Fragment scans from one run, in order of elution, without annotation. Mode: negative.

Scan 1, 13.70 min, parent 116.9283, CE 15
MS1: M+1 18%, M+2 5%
VERY STRONG [over 50%]: 99.9254 116.9291. STRONG [20 to 50%]: 109.3856.

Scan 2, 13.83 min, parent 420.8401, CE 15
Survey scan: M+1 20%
VERY STRONG [over 50%]: 102.9489 146.9388 149.9084 151.9242 174.8766 206.8494. STRONG [20 to 50%]: 130.8883 218.8670 222.8436 250.8339 262.8569 264.3324 294.8289. MEDIUM [5 to 20%]: 94.9822 113.9423 129.9016 133.9012 150.9126 191.9298 203.8849 204.8551 219.8695 220.8528 220.8678 222.8475 223.1916 239.8989 239.9051 245.8770 249.1107 249.8394 249.9777 250.8438 261.8820 299.7864 352.8507.

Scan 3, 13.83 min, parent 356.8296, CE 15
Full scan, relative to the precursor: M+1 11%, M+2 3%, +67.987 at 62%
VERY STRONG [over 50%]: 206.8511. STRONG [20 to 50%]: 148.8990 207.8503 250.8395. MEDIUM [5 to 20%]: 102.9692 132.9018 151.9156 152.9105 170.0014 174.8827 205.8547 207.8557 208.8444 208.8495 210.8495 215.9164 220.8320 221.8347 222.8426 222.8488 223.8423 224.8254 227.8502 227.8813 244.8869 294.8254 312.8092. WEAK [up to 5%]: 152.8943 156.9203 166.9100 173.8864 194.9614 203.8240 204.8310 252.8317 279.7492.

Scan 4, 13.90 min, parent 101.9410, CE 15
VERY STRONG [over 50%]: 100.9343.

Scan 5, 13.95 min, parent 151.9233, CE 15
VERY STRONG [over 50%]: 55.2378 116.9484.

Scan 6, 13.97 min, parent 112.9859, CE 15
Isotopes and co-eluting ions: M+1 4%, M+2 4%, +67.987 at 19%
VERY STRONG [over 50%]: 85.1857.

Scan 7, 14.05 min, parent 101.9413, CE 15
VERY STRONG [over 50%]: 73.9317.

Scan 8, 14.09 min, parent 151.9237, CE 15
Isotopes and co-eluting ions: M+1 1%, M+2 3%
VERY STRONG [over 50%]: 76.9660.

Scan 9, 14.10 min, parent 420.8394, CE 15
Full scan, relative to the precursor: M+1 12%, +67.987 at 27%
VERY STRONG [over 50%]: 149.9075 206.8490 218.8672 239.9019. STRONG [20 to 50%]: 102.9485 148.8981 151.9046 174.9578 199.8932 248.8388 250.8439. MEDIUM [5 to 20%]: 58.9572 91.9095 100.9306 128.8758 130.8864 130.8926 131.8984 133.0726 146.9412 150.9134 151.9221 172.8619 174.8813 190.9294 195.9153 204.8331 204.8522 216.8358 218.9361 223.8846 245.9247 266.8511 286.8130 307.8780 340.7803.

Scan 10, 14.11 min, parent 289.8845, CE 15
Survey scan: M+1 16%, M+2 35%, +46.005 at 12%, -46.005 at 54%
VERY STRONG [over 50%]: 225.8701 226.8366 226.8761 227.8485 227.8865. STRONG [20 to 50%]: 101.9402 127.9558 147.8895 147.8938 155.9488 184.9034 194.8656 211.8624 227.8580 244.8831 246.8695.

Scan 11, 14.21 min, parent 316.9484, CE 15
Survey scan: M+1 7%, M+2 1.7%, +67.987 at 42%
VERY STRONG [over 50%]: 130.9678 136.9316 136.9355 159.8593 180.9724 192.8689 210.8730 226.8777 227.0479 227.8766 228.9372 229.8726 272.8842. STRONG [20 to 50%]: 152.9173 204.9115 211.8670 227.8867 228.8941 280.7951.

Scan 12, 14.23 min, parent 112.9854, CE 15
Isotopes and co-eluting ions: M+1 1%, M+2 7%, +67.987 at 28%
VERY STRONG [over 50%]: 99.9248.

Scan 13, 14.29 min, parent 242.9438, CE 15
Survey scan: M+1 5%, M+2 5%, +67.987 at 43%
VERY STRONG [over 50%]: 133.9314 146.9600 164.8934 207.8590 208.8659. STRONG [20 to 50%]: 78.9576 102.9696 145.8954 147.8890 185.0340 227.8639.

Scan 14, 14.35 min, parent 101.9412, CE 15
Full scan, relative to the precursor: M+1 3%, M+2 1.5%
VERY STRONG [over 50%]: 59.7663.

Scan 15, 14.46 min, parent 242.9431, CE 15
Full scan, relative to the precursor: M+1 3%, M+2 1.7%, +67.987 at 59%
VERY STRONG [over 50%]: 150.9730 156.8911 177.8726. STRONG [20 to 50%]: 118.9667 136.9382 147.8943 148.8967 150.9152 151.9118 207.8591 226.8819 227.8601. MEDIUM [5 to 20%]: 151.8880 151.8967 154.8696 204.0555.

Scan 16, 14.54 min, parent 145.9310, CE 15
VERY STRONG [over 50%]: 135.1894.

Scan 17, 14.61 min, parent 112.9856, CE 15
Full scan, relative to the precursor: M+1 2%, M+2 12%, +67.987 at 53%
VERY STRONG [over 50%]: 55.0222. STRONG [20 to 50%]: 55.0628. MEDIUM [5 to 20%]: 54.9841 55.0335.

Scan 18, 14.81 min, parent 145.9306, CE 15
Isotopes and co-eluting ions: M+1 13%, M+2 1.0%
VERY STRONG [over 50%]: 70.2519.

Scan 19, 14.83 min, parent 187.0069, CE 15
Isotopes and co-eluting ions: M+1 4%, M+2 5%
VERY STRONG [over 50%]: 107.0494 115.0718 118.0503 118.9413 143.8931 187.0045. STRONG [20 to 50%]: 79.9576 145.8992.

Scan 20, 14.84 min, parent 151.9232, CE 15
VERY STRONG [over 50%]: 110.9097.

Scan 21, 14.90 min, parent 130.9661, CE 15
VERY STRONG [over 50%]: 74.2290.

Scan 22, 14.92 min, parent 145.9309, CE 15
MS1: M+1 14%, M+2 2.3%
VERY STRONG [over 50%]: 105.9354.

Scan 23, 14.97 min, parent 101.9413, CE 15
VERY STRONG [over 50%]: 52.3996 57.5744.

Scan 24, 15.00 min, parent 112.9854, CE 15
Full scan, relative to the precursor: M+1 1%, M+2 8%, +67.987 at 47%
VERY STRONG [over 50%]: 77.9133.

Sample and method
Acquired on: Waters SYNAPT G2-S
